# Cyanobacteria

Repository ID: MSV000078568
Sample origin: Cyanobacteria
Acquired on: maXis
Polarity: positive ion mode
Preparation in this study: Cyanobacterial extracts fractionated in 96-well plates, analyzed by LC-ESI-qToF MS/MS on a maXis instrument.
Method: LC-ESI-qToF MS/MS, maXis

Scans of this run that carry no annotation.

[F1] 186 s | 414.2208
strong (>30%): 194.035 245.097 335.935 354.182 362.099 366.195 370.222 395.378 411.205 412.234

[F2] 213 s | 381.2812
strong (>30%): 152.120 303.083 307.175 328.025 340.201 341.148 341.192 361.065 363.322 379.239

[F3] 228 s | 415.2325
strong (>30%): 119.085
medium (5-30%): 117.067 120.089 147.062 261.082 335.215 336.248 373.220 374.216 413.255

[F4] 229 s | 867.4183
strong (>30%): 453.165 454.168
medium (5-30%): 135.079 227.145 310.909 437.196 455.162 456.188 493.039 774.896

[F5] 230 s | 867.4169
strong (>30%): 453.166
medium (5-30%): 454.169 455.169
weak (<5%): 274.836 351.964 437.191 438.187 672.451 732.677 739.210

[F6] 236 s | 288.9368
strong (>30%): 134.980 162.968 185.131 212.090 220.934 240.985 273.219 286.307 287.160 287.315

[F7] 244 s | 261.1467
strong (>30%): 159.066 162.976 178.947 179.962 183.979 184.023 192.007 201.055 210.127 259.117

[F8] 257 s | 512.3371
strong (>30%): 244.901 264.139 288.927 320.150 352.113 360.918 376.228 377.221 413.256 466.179

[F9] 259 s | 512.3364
strong (>30%): 256.286 278.945 291.924 299.116 354.193 378.253 382.259 433.250 436.891 467.985

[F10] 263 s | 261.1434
strong (>30%): 156.003 162.001 162.950 178.944 179.960 184.025 192.018 221.043 222.116 258.287

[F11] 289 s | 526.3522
strong (>30%): 158.966 319.958 339.266 362.246 371.161 380.968 388.885 390.891 479.460 524.140

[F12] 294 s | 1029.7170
strong (>30%): 526.323 527.327
medium (5-30%): 528.331
weak (<5%): 302.302 501.129 524.310 526.470 526.842 529.327 596.670

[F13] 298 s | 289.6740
strong (>30%): 121.062 154.052 240.098 258.108 272.150 273.214 281.154
medium (5-30%): 228.934 243.148 280.737

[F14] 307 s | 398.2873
strong (>30%): 159.096 166.982 247.199 338.915 341.904 357.146 363.240 367.135 380.693 396.365

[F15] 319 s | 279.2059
strong (>30%): 137.130 167.002 181.156 200.083 209.155 219.992 236.935 277.113 277.141 277.179

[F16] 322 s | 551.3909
strong (>30%): 263.131 295.156 297.161 313.166
medium (5-30%): 288.923 320.924 331.189 417.111 475.712 539.545

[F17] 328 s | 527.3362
strong (>30%): 414.225
medium (5-30%): 223.125 299.127 396.218 397.211 415.229 439.291 448.108 462.021 525.288

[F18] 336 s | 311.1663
strong (>30%): 272.138 281.144 290.149
medium (5-30%): 121.061 222.122 230.961 243.955 281.074 291.158 309.118

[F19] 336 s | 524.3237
strong (>30%): 186.087 223.130 414.223
medium (5-30%): 164.105 186.855 187.094 224.130 396.216 397.225 415.230

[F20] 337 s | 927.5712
strong (>30%): 133.985 184.098 301.175 549.295 589.298 635.058 770.471 819.523 874.173 923.004

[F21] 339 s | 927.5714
strong (>30%): 226.947 335.165 549.301 558.330 647.658 807.697 838.346 895.676 923.020 923.091

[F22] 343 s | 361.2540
strong (>30%): 179.141 223.114 226.951 247.083 248.167 277.087 282.904 347.910 359.137 359.227

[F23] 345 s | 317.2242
strong (>30%): 240.988 315.224
medium (5-30%): 111.114 162.975 186.004 237.931 258.026 278.142 282.136 315.106

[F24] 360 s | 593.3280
strong (>30%): 135.043 161.139 166.088 204.101 220.095 226.954 477.541 488.591 522.821 591.282

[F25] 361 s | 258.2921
strong (>30%): 50.073 113.059 140.151 143.081 189.171 215.127 218.942 229.048 256.262 256.299

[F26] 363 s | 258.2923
strong (>30%): 256.299
medium (5-30%): 133.100 139.111 172.991 179.967 192.885 197.971 223.200 224.791 256.263

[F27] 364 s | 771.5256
strong (>30%): 226.948 283.968 430.922 478.228 498.903 650.310 657.369 663.706 689.764 690.919

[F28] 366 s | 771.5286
strong (>30%): 291.112 294.214 359.966 385.176 470.007 672.101 706.905 719.592 725.847 728.036

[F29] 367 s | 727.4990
strong (>30%): 353.007 554.739 576.340 593.325 614.819 635.334 647.137 655.421 675.315 682.793

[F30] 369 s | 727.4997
strong (>30%): 134.996 226.950 288.925 301.897 564.410 600.517 632.768 718.146 723.522 725.499

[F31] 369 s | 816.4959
strong (>30%): 185.074 287.916 336.932 655.365 678.349 684.271 697.249 713.434 715.232 763.911

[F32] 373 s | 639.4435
strong (>30%): 149.841 173.104 213.106 257.141 271.268 299.140 310.117 363.244 372.908 556.179

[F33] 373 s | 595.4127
strong (>30%): 131.073 166.088 301.078 331.177 372.885 392.873 401.014 480.830 521.047 521.165

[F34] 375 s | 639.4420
strong (>30%): 148.926 217.131 280.311 282.902 299.102 302.935 336.186 393.899 564.787 602.117

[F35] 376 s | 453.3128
strong (>30%): 416.711 417.212
medium (5-30%): 133.081 134.093 177.114 242.146 417.712 450.280 450.783 451.217

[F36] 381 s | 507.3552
strong (>30%): 215.083 243.148 254.147 279.701 288.919 293.361 333.185 375.237 389.916 417.237

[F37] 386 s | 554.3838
strong (>30%): 115.138 227.962 289.891 337.663 344.211 418.267 551.352 552.355
medium (5-30%): 334.212 468.856

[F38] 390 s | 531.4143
strong (>30%): 164.106 221.230 240.983 277.045 363.250 400.225 455.184 497.823 529.312 529.371

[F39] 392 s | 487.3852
strong (>30%): 358.243 383.164 389.873 461.781 482.293 485.108 485.289 485.352 485.389 485.781

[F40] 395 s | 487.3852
strong (>30%): 318.860 318.913 331.935 338.860 362.881 383.173 424.957 450.336 485.285 485.352

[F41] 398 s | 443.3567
strong (>30%): 165.094 175.123 201.033 217.140 329.257 363.254 383.140 441.281 441.290 441.756

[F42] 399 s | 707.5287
strong (>30%): 164.920 167.100 226.954 271.140 353.079 356.922 415.179 424.895 556.936 657.069

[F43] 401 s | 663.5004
strong (>30%): 203.070 216.928 269.207 272.703 288.923 311.057 573.544 574.794 586.317 661.443

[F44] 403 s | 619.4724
strong (>30%): 206.107 278.093 288.909 381.898 481.761 502.310 522.962 534.121 537.009 585.912

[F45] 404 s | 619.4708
strong (>30%): 108.084 226.949 308.262 333.302 450.968 486.911 532.866 575.809 603.706 604.772

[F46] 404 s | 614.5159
strong (>30%): 183.205 234.907 412.902 433.097 437.840 473.825 476.815 554.800 597.452 611.363

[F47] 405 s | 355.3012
strong (>30%): 129.049 151.111 220.938 249.039 279.195 283.911 288.921 312.970 313.290 353.344

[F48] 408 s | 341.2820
strong (>30%): 111.047 207.104 209.035 214.996 240.241 263.122 264.968 299.971 322.913 329.694

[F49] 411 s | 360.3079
strong (>30%): 328.262
medium (5-30%): 105.068 329.265
weak (<5%): 93.063 103.051 122.093 130.064 174.053 224.931 328.214

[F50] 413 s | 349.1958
strong (>30%): 133.081 151.091 183.130 263.099 266.912 270.315 270.914 281.899 297.113 307.096

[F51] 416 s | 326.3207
strong (>30%): 294.278
medium (5-30%): 105.072 133.100 143.138 170.150 189.158 214.101 219.172 286.304 295.282

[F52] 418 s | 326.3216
strong (>30%): 294.275
medium (5-30%): 123.082 170.155 184.160 206.093 249.259 285.328 286.313 295.283 324.141

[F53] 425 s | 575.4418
strong (>30%): 140.852 147.993 238.933 311.251 312.252 348.275 424.908 463.284 472.199 488.851

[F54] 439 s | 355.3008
strong (>30%): 225.254 276.009 288.923 290.878 298.948 305.049 311.943 316.926 324.987 330.783

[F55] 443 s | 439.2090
strong (>30%): 103.959 125.016 315.170 337.148 339.156 371.164 437.233 437.407
medium (5-30%): 282.882 401.019

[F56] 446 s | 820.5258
strong (>30%): 228.955 390.196 678.347 717.451 718.444 725.356 780.917 816.522 817.492 818.577

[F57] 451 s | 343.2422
strong (>30%): 135.135 163.077 188.874 245.899 302.264 311.327 311.703 325.217 341.138 341.258

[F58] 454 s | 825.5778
strong (>30%): 226.949 239.231 351.225 433.110 497.303 569.301 754.347 768.301 784.817 821.567

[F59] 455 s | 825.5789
strong (>30%): 351.213 497.307 498.315 591.334 638.050 718.279 736.119 779.113
medium (5-30%): 406.192 446.054

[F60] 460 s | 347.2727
strong (>30%): 107.966 190.046 230.883 244.895 260.735 267.173 268.117 268.163 301.211 345.174

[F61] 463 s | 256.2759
strong (>30%): 73.909 102.090 130.154 180.139 191.137 197.018 204.169 219.207 229.154 241.265

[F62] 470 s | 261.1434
strong (>30%): 45.939 173.051 181.078 188.977 190.977 218.027 219.092 220.937 259.092 259.288

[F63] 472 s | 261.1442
strong (>30%): 69.911 109.098 162.971 179.962 192.029 223.063 230.892 238.011 259.084 259.279

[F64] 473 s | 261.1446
strong (>30%): 129.069 174.003 197.974 208.138 211.167 223.132 236.947 236.971 259.110 259.284

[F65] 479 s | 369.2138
strong (>30%): 161.094 214.944 221.142 241.222 250.861 263.133 301.148 301.894 308.979 367.246

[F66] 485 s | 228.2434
strong (>30%): 98.096 105.938 143.960 158.960 163.936 169.084 174.129 186.949 210.220 223.989

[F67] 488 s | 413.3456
strong (>30%): 173.890 177.094 272.085 288.909 293.188 342.073 346.243 355.228 393.237 411.730

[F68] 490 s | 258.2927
strong (>30%): 54.085 131.098 168.056 178.992 188.073 190.969 197.031 215.145 256.262 256.292

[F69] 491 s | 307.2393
strong (>30%): 305.156
medium (5-30%): 106.039 107.966 148.080 157.082 180.923 193.087 260.211 282.197 305.244

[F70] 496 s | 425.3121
strong (>30%): 139.033 157.084 173.075 186.026 220.932 288.919 308.887 341.208 384.207 423.776

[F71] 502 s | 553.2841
strong (>30%): 133.084 135.049 226.948 276.028 288.919 289.931 482.909 485.914 496.354 551.348

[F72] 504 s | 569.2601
strong (>30%): 158.016 158.961 226.950 235.139 362.917 364.922 371.200 404.945 489.057 567.299

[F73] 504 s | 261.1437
strong (>30%): 259.281
medium (5-30%): 179.966 180.945 188.987 197.991 206.999 220.166 222.900 258.284 259.078

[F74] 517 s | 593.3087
strong (>30%): 226.948 275.245 332.885 356.914 442.991 526.313 534.252 535.250 590.385 591.361

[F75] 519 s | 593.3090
strong (>30%): 184.882 460.223 461.217 505.223 506.223 533.253 534.251 591.551
medium (5-30%): 434.230 459.213

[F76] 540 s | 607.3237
strong (>30%): 331.202 336.924 503.327 506.274 533.251 535.269 536.274 579.286 602.292 605.411

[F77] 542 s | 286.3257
strong (>30%): 284.294
medium (5-30%): 218.918 220.931 243.066 247.214 250.277 258.121 268.294 284.158 284.799

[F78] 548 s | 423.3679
strong (>30%): 210.984 220.933 255.223 288.925 392.084 421.156 421.193 421.221
medium (5-30%): 390.077 401.221

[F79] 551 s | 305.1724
strong (>30%): 96.074 152.949 193.087 225.921 279.152 282.836 286.860 287.879 303.057 303.105

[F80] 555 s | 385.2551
strong (>30%): 173.072 191.178 272.928 305.100 319.798 325.195 382.435 383.240 383.279 383.441

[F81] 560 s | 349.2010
strong (>30%): 164.075 172.923 203.016 256.013 259.130 265.973 311.120 320.207 334.302 347.120

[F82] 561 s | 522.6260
strong (>30%): 270.313 271.274 288.919 340.348 385.229 401.408 413.279 447.281 479.263 492.742

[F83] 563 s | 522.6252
strong (>30%): 178.061 184.884 186.126 291.322 318.862 320.859 456.827 456.880 511.782 519.316

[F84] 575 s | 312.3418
strong (>30%): 140.040 143.028 162.904 236.126 243.946 247.080 253.199 269.249 270.095 309.066

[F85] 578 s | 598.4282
strong (>30%): 226.951 362.921 595.382 595.923 596.392 596.402
medium (5-30%): 243.945 331.176 446.844 554.401

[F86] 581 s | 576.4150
strong (>30%): 177.108 565.895 566.382 574.407 574.911
medium (5-30%): 531.815 570.816 573.340 573.401 574.352

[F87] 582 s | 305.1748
strong (>30%): 115.961 135.045 162.912 177.094 188.988 219.089 219.864 238.905 303.113 303.192

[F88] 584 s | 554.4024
strong (>30%): 133.092 301.713 420.888 529.338 535.119 551.353 551.632 551.879 552.361 552.393

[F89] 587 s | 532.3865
strong (>30%): 216.923 226.951 395.224 521.371 521.872 529.312 529.818 529.878 530.376 530.423

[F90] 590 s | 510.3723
strong (>30%): 158.966 226.957 507.323 507.800 508.318 508.581
medium (5-30%): 185.130 497.564 507.377 508.823

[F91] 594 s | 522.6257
strong (>30%): 184.892 270.314 320.865 475.490 486.292 488.835 505.612 519.302 519.332 520.430

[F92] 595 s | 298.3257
strong (>30%): 151.111 159.969 184.887 197.199 224.203 229.217 239.234 283.170

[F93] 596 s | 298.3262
strong (>30%): 140.960 177.114 184.887 185.887 186.221 205.122 245.016 256.921 257.242 273.149

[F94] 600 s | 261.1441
strong (>30%): 105.070 172.021 181.979 186.083 220.937 259.106 259.281

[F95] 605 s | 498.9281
strong (>30%): 226.950
medium (5-30%): 158.963 162.014 294.932 320.865 362.928 495.568 496.312 496.827 497.366

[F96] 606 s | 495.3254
strong (>30%): 226.951
medium (5-30%): 158.962 288.924 362.925 403.712 453.783 492.557 493.299 493.388 493.560

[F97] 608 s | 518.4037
strong (>30%): 270.318 305.130 361.189 362.200 473.320 474.316
medium (5-30%): 417.255 451.384 515.347 516.367

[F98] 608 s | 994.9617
strong (>30%): 522.594 523.598
medium (5-30%): 226.950 267.963 329.238 456.834 524.611 524.820 928.426 991.614

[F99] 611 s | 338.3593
strong (>30%): 303.302 321.312
medium (5-30%): 149.130 163.144 184.168 212.199 233.227 240.228 296.289 322.313

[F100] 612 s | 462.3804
strong (>30%): 158.959 191.068 226.950 232.161 252.019 287.146 329.238 402.323 421.794 459.291

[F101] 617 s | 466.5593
strong (>30%): 210.121 221.133 222.226 226.948 327.007 427.288 438.679 448.850 463.290 464.281

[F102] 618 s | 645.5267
strong (>30%): 158.962 226.950 306.889 362.931 442.867 611.472 630.312 642.469 643.375 643.437

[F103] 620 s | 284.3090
strong (>30%): 158.966 184.119 186.110 205.059 243.878 244.879 251.138 251.192 261.880 280.904

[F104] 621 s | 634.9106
strong (>30%): 226.951 362.925 430.912
medium (5-30%): 158.962 294.937 362.876 383.236 498.902 569.309 632.397

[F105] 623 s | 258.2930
strong (>30%): 256.264

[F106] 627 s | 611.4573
strong (>30%): 158.961 226.949 282.312 310.931 320.863 378.897 472.916 608.952 609.376 609.436

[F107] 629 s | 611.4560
strong (>30%): 226.949 282.314 294.942 297.817 357.065 579.379 608.945 609.380 609.474 609.681

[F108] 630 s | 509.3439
strong (>30%): 226.949 256.259 257.123 306.894 320.315 380.328 453.793 470.319 489.825 507.326

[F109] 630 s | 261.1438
strong (>30%): 91.113 123.945 124.895 174.114 215.084 222.969 259.111 259.284

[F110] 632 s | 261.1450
strong (>30%): 119.149 199.071 259.025 259.114 259.169 259.282

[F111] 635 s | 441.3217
strong (>30%): 158.963 226.953 305.918 306.898 371.161 372.161 438.234 438.500 439.281 439.504

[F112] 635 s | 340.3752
strong (>30%): 184.168 184.887 204.980 214.205 271.123 295.229 307.197 327.201 338.156 338.339

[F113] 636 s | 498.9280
strong (>30%): 226.951
medium (5-30%): 158.967 162.045 216.923 252.875 295.216 320.859 362.922 430.916 463.785

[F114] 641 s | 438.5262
strong (>30%): 172.118 222.816 242.279 265.963 271.087 273.228 300.978 346.797 371.165 408.373

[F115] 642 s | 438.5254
strong (>30%): 215.253 243.290 296.098 303.899 331.992 371.158 372.155 381.174 401.281 436.671

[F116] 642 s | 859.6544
strong (>30%): 441.297 442.300
medium (5-30%): 158.961 226.948 320.853 383.081 422.894 438.503 443.301 857.685

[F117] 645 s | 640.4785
strong (>30%): 111.116 226.954 252.879 265.970 306.890 352.323 437.878 569.315 637.469 637.975

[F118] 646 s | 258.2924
strong (>30%): 65.039 172.225 215.892 225.839 256.266 256.297
